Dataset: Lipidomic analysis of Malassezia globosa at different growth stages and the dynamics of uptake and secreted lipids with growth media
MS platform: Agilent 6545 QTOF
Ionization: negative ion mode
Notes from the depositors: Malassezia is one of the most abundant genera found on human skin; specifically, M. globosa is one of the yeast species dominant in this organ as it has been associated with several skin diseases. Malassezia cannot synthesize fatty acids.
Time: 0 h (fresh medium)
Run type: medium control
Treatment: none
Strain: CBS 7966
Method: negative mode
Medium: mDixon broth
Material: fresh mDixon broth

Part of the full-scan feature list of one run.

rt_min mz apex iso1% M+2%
14.30 875.147 1.2e3 64 65
14.31 221.025 1.2e3 - -
14.31 116.026 1.1e3 - -
14.31 339.327 1.2e3 - -
14.32 104.001 1.4e3 - -
14.35 658.552 1.2e3 - -
14.35 532.326 1.0e3 - -
14.36 161.004 1.6e3 - -
14.36 657.549 2.4e3 - -
14.36 134.895 1.2e3 - -
14.37 219.049 1.3e3 - -
14.38 182.988 1.5e3 - -
14.40 159.022 1.1e3 - -
14.41 503.321 1.1e3 - -
14.42 417.323 1.6e3 - -
14.44 459.315 1.3e3 - -
14.46 559.475 3.1e3 - -
14.47 490.321 1.2e3 - -
14.47 418.325 1.1e3 - -
14.49 263.036 1.0e3 - -
14.50 247.024 1.4e3 - -
14.52 875.146 2.6e3 83 86
14.52 1028.190 1.1e3 74 -
14.53 1107.259 1.9e3 - -
14.54 1053.247 1.2e3 69 -
14.54 1169.262 1.2e3 69 -
14.54 1078.250 2.1e3 - -
14.54 165.041 1.3e3 - -
14.54 223.028 1.2e3 - -
14.55 1108.261 1.7e3 94 46
14.55 177.001 1.3e3 - -
14.55 1124.258 1.0e3 79 74
14.55 239.060 2.0e3 - -
14.55 1009.259 1.2e3 94 -
14.56 203.035 1.1e3 - -
14.56 1167.265 1.5e3 90 -
14.56 247.062 1.4e3 - -
14.57 149.005 1.8e3 - -
14.60 206.014 1.6e3 - -
14.61 339.201 1.8e3 - -
14.63 219.028 1.5e3 - -
14.64 145.049 1.1e3 - -
14.65 1035.258 1.2e3 - -
14.66 1033.259 1.6e3 - -
14.71 103.002 2.6e3 - -
14.71 451.292 1.4e3 - -
14.71 160.009 1.0e3 - -
14.76 139.008 1.9e3 - -
14.76 190.019 1.6e3 - -
14.77 134.865 2.0e3 - -
14.78 168.836 1.2e3 - -
14.80 163.003 1.3e3 - -
14.81 159.020 1.2e3 - -
14.82 218.052 1.0e3 - -
14.83 128.002 1.5e3 - -
14.85 220.028 1.0e3 - -
14.85 125.899 1.1e3 - -
14.86 123.902 1.2e3 - -
14.86 231.013 1.1e3 - -
14.86 149.004 1.8e3 - -
14.86 1030.192 1.4e3 47 -
14.86 965.196 1.2e3 - -
14.87 1028.191 1.1e3 96 -
14.87 875.146 2.7e3 80 83
14.87 967.196 1.1e3 - -
14.88 160.009 1.2e3 - -
14.88 172.831 1.1e3 - -
14.90 231.012 1.5e3 - -
14.92 247.025 1.4e3 - -
14.95 173.010 1.1e3 - -
14.96 529.322 1.1e3 - -
14.96 235.022 1.5e3 - -
15.00 1086.132 1.3e3 - -
15.00 593.126 1.4e3 - -
15.02 246.065 1.1e3 - -
15.06 128.999 1.6e3 - -
15.06 221.025 1.1e3 - -
15.07 235.023 1.3e3 - -
15.08 185.009 1.1e3 - -
15.09 132.923 2.2e3 - -
15.09 149.004 1.5e3 - -
15.10 234.026 1.5e3 - -
15.11 249.021 1.9e3 - -
15.11 262.038 1.2e3 - -
15.11 415.320 1.0e3 - -
15.12 989.233 1.6e3 76 68
15.12 535.475 1.2e3 - -
15.12 207.010 1.6e3 - -
15.13 155.017 1.2e3 - -
15.13 1175.779 1.1e3 72 -
15.13 201.056 1.1e3 - -
15.14 1085.131 1.2e3 - -
15.14 231.013 1.2e3 - -
15.14 607.461 1.2e3 - -
15.15 232.013 2.7e3 - -
15.15 451.294 1.8e3 - -
15.15 246.027 1.6e3 - -
15.15 729.618 1.3e3 - -
15.15 186.007 2.1e3 - -
15.15 532.321 1.7e3 - -
